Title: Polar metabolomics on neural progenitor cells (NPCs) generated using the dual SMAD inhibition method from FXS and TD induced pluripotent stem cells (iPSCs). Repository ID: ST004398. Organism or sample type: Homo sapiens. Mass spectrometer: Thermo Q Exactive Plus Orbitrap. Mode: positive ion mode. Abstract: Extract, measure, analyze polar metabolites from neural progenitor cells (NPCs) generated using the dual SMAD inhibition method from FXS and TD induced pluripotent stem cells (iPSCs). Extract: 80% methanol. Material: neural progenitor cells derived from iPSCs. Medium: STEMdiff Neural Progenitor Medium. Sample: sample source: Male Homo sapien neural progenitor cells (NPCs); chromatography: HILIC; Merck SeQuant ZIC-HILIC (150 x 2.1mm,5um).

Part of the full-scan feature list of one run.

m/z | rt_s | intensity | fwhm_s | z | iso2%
215.154 | 268 | 5.1e5 | 24 | - | -
85.077 | 268 | 4.9e5 | 60 | - | -
245.118 | 268 | 4.1e5 | 17 | - | -
87.092 | 268 | 3.6e5 | 7 | - | -
346.073 | 268 | 2.9e5 | 14 | - | -
149.074 | 268 | 2.4e5 | 8 | - | -
126.103 | 268 | 1.7e5 | 151 | - | -
193.108 | 268 | 1.3e5 | 176 | - | -
116.034 | 268 | 1.3e5 | 23 | - | -
242.113 | 268 | 1.2e5 | 17 | - | -
228.103 | 268 | 1.0e5 | 13 | - | -
283.114 | 268 | 1.0e5 | 16 | - | -
176.093 | 268 | 1.0e5 | 24 | - | -
218.541 | 268 | 1.0e5 | 14 | - | -
305.136 | 268 | 9.4e4 | 14 | - | -
71.074 | 268 | 8.8e4 | 26 | - | -
345.077 | 268 | 8.8e4 | 11 | - | -
125.038 | 268 | 8.7e4 | 60 | - | -
212.164 | 268 | 8.6e4 | 21 | - | -
126.128 | 268 | 8.2e4 | 11 | - | -
290.153 | 268 | 7.9e4 | 11 | - | -
175.090 | 268 | 7.4e4 | 48 | - | -
168.069 | 268 | 7.2e4 | 13 | - | -
213.123 | 268 | 6.5e4 | 17 | - | -
124.051 | 268 | 6.0e4 | 21 | - | -
220.915 | 268 | 6.0e4 | 11 | - | -
198.087 | 268 | 6.0e4 | 16 | - | -
155.093 | 268 | 5.7e4 | 57 | - | -
369.149 | 270 | 2.9e5 | 17 | - | -
461.211 | 270 | 2.7e5 | 13 | 1 | -
220.154 | 270 | 2.1e5 | 11 | - | -
220.222 | 270 | 1.5e5 | 18 | - | -
227.085 | 270 | 1.4e5 | 17 | - | -
180.138 | 270 | 1.3e5 | 95 | - | -
271.319 | 270 | 7.7e4 | 16 | - | -
133.076 | 270 | 7.7e4 | 14 | - | -
278.211 | 270 | 7.2e4 | 57 | - | -
312.167 | 270 | 7.0e4 | 58 | - | -
205.086 | 270 | 6.5e4 | 48 | - | -
137.107 | 270 | 6.4e4 | 17 | - | -
223.125 | 271 | 1.3e5 | 9 | - | -
368.153 | 271 | 7.2e4 | 11 | - | -
448.290 | 271 | 6.9e4 | 13 | - | -
186.113 | 271 | 5.7e4 | 50 | - | -
424.050 | 271 | 5.6e4 | 14 | - | -
264.082 | 273 | 4.1e5 | 16 | - | -
72.045 | 273 | 1.2e5 | 23 | - | -
210.134 | 273 | 1.1e5 | 16 | - | -
483.193 | 273 | 9.4e4 | 10 | - | -
116.053 | 273 | 8.6e4 | 17 | - | -
138.055 | 273 | 8.3e4 | 118 | - | -
325.094 | 273 | 7.5e4 | 16 | - | -
161.111 | 273 | 6.8e4 | 138 | - | -
256.263 | 273 | 6.8e4 | 40 | - | -
280.056 | 273 | 6.4e4 | 16 | - | -
267.077 | 274 | 2.5e5 | 20 | - | -
220.162 | 274 | 1.1e5 | 11 | - | -
167.107 | 274 | 9.7e4 | 172 | - | -
115.063 | 274 | 8.9e4 | 14 | - | -
139.061 | 274 | 5.8e4 | 18 | - | -
165.091 | 274 | 5.1e4 | 11 | - | -
178.053 | 276 | 2.3e5 | 18 | - | -
237.090 | 276 | 1.5e5 | 21 | - | -
99.075 | 276 | 6.7e4 | 51 | - | -
111.067 | 276 | 5.6e4 | 38 | - | -
328.139 | 276 | 5.3e4 | 9 | - | -
82.066 | 276 | 5.1e4 | 14 | - | -
166.072 | 277 | 2.9e5 | 23 | - | -
115.087 | 277 | 2.6e5 | 60 | - | -
123.067 | 277 | 1.9e5 | 185 | - | -
335.175 | 277 | 1.7e5 | 14 | - | -
258.170 | 277 | 1.2e5 | 16 | - | -
136.048 | 277 | 9.7e4 | 11 | - | -
226.180 | 277 | 7.0e4 | 24 | - | -
533.443 | 278 | 5.2e4 | 18 | - | -
209.153 | 278 | 4.8e4 | 13 | - | -
197.128 | 278 | 3.9e4 | 6 | - | -
306.264 | 280 | 2.3e5 | 24 | - | -
75.056 | 280 | 1.5e5 | 181 | - | -
326.146 | 280 | 1.4e5 | 20 | - | -
172.097 | 280 | 1.4e5 | 81 | - | -
242.175 | 280 | 1.3e5 | 102 | - | -
284.170 | 280 | 6.1e4 | 11 | - | -
148.090 | 280 | 4.9e4 | 9 | - | -
215.139 | 281 | 1.3e5 | 41 | - | -
176.029 | 281 | 1.1e5 | 18 | - | -
142.123 | 281 | 8.6e4 | 58 | - | -
113.091 | 281 | 8.2e4 | 46 | - | -
313.176 | 281 | 8.0e4 | 21 | - | -
89.060 | 281 | 6.1e4 | 41 | - | -
264.195 | 281 | 5.2e4 | 11 | - | -
164.115 | 281 | 4.8e4 | 6 | - | -
147.076 | 281 | 4.4e4 | 14 | - | -
200.092 | 283 | 2.2e5 | 20 | - | -
193.122 | 283 | 1.8e5 | 186 | - | -
164.082 | 283 | 1.6e5 | 63 | - | -
192.087 | 283 | 1.1e5 | 14 | - | -
165.114 | 283 | 9.9e4 | 53 | - | -
105.111 | 283 | 8.3e4 | 34 | - | -
112.095 | 283 | 7.9e4 | 20 | - | -
160.116 | 283 | 7.7e4 | 11 | - | -
187.098 | 283 | 7.5e4 | 44 | - | -
169.097 | 283 | 6.5e4 | 9 | - | -
209.138 | 283 | 6.3e4 | 14 | - | -
175.098 | 284 | 2.5e5 | 157 | - | -
387.271 | 284 | 1.4e5 | 16 | - | -
178.097 | 284 | 1.1e5 | 107 | - | -
96.081 | 284 | 9.5e4 | 81 | - | -
142.159 | 284 | 8.9e4 | 40 | - | -
148.097 | 284 | 7.8e4 | 70 | - | -
156.065 | 284 | 7.0e4 | 17 | - | -
170.118 | 284 | 6.7e4 | 57 | - | -
118.069 | 284 | 6.7e4 | 11 | - | -
215.103 | 284 | 6.3e4 | 13 | - | -
146.081 | 286 | 5.3e5 | 27 | - | -
166.078 | 286 | 2.7e5 | 9 | - | -
298.114 | 286 | 1.4e5 | 17 | - | -
144.138 | 286 | 1.3e5 | 82 | - | -
166.108 | 286 | 1.1e5 | 17 | - | -
103.087 | 286 | 8.4e4 | 68 | - | -
368.425 | 286 | 7.3e4 | 44 | - | -
345.087 | 286 | 7.3e4 | 20 | - | -
276.126 | 286 | 6.7e4 | 20 | - | -
211.097 | 286 | 6.4e4 | 13 | - | -
153.066 | 286 | 5.8e4 | 44 | - | -
192.069 | 286 | 5.1e4 | 7 | - | -
236.164 | 286 | 4.8e4 | 21 | - | -
188.038 | 286 | 4.6e4 | 7 | - | -
194.104 | 286 | 4.4e4 | 26 | - | -
241.154 | 287 | 2.7e5 | 30 | - | -
99.067 | 287 | 1.0e5 | 172 | - | -
240.084 | 287 | 7.7e4 | 14 | - | -
225.196 | 287 | 7.7e4 | 54 | - | -
121.065 | 287 | 6.6e4 | 16 | - | -
408.272 | 287 | 5.7e4 | 36 | - | -
232.076 | 287 | 5.2e4 | 6 | - | -
165.051 | 287 | 4.1e4 | 7 | - | -
131.049 | 288 | 5.3e5 | 11 | - | -
149.060 | 288 | 5.2e5 | 16 | - | -
107.049 | 288 | 4.7e5 | 17 | - | -
144.081 | 288 | 4.7e5 | 14 | 1 | -
250.051 | 288 | 4.0e5 | 40 | - | -
190.086 | 288 | 3.2e5 | 14 | - | -
207.113 | 288 | 2.4e5 | 13 | - | -
387.194 | 288 | 2.1e5 | 10 | - | -
372.319 | 288 | 2.0e5 | 65 | - | -
193.095 | 288 | 1.9e5 | 24 | - | -
229.155 | 288 | 1.3e5 | 17 | - | -
226.024 | 288 | 1.1e5 | 14 | - | -
154.990 | 288 | 9.7e4 | 48 | - | -
244.063 | 288 | 9.4e4 | 13 | - | -
192.102 | 288 | 9.3e4 | 28 | - | -
190.050 | 288 | 8.4e4 | 53 | - | -
300.202 | 288 | 7.1e4 | 16 | - | -
201.123 | 288 | 6.8e4 | 40 | - | -
105.074 | 288 | 6.3e4 | 63 | - | -
276.137 | 288 | 6.0e4 | 10 | - | -
126.128 | 288 | 5.6e4 | 24 | - | -
161.107 | 288 | 5.5e4 | 13 | - | -
150.077 | 288 | 5.1e4 | 13 | - | -
91.055 | 290 | 2.8e5 | 23 | - | -
172.116 | 290 | 2.6e5 | 312 | - | -
194.085 | 290 | 2.3e5 | 33 | - | -
167.084 | 290 | 1.8e5 | 13 | - | -
121.078 | 290 | 1.1e5 | 14 | - | -
154.123 | 290 | 9.7e4 | 13 | - | -
150.066 | 290 | 9.7e4 | 38 | - | -
174.076 | 290 | 8.5e4 | 31 | - | -
145.134 | 290 | 8.3e4 | 46 | - | -
93.070 | 290 | 7.9e4 | 20 | - | -
209.069 | 290 | 7.7e4 | 19 | - | -
488.394 | 290 | 7.6e4 | 53 | - | -
141.139 | 290 | 7.0e4 | 33 | - | -
227.139 | 290 | 6.9e4 | 30 | - | -
228.196 | 290 | 6.6e4 | 54 | - | -
200.201 | 290 | 6.6e4 | 47 | - | -
146.154 | 290 | 6.2e4 | 24 | - | -
212.164 | 290 | 6.1e4 | 41 | - | -
197.154 | 290 | 5.6e4 | 26 | - | -
236.149 | 290 | 5.4e4 | 33 | - | -
170.129 | 290 | 5.0e4 | 13 | - | -
146.118 | 291 | 4.9e5 | 17 | - | -
166.081 | 291 | 2.6e5 | 10 | - | -
397.111 | 291 | 1.4e5 | 11 | - | -
206.067 | 291 | 8.0e4 | 51 | - | -
120.056 | 291 | 7.6e4 | 38 | - | -
295.158 | 291 | 7.4e4 | 16 | - | -
235.080 | 291 | 7.4e4 | 54 | - | -
270.109 | 291 | 6.0e4 | 13 | - | -
88.113 | 293 | 4.2e5 | 58 | - | -
111.056 | 293 | 4.0e5 | 346 | - | -
261.121 | 293 | 1.1e5 | 47 | - | -
168.065 | 293 | 6.2e4 | 23 | - | -
271.319 | 293 | 6.0e4 | 10 | - | -
250.043 | 294 | 1.6e5 | 20 | - | -
276.144 | 294 | 1.6e5 | 20 | - | -
141.066 | 294 | 1.5e5 | 64 | - | -
208.064 | 294 | 8.9e4 | 14 | - | -
269.074 | 294 | 7.0e4 | 13 | - | -
255.145 | 294 | 6.9e4 | 19 | - | -
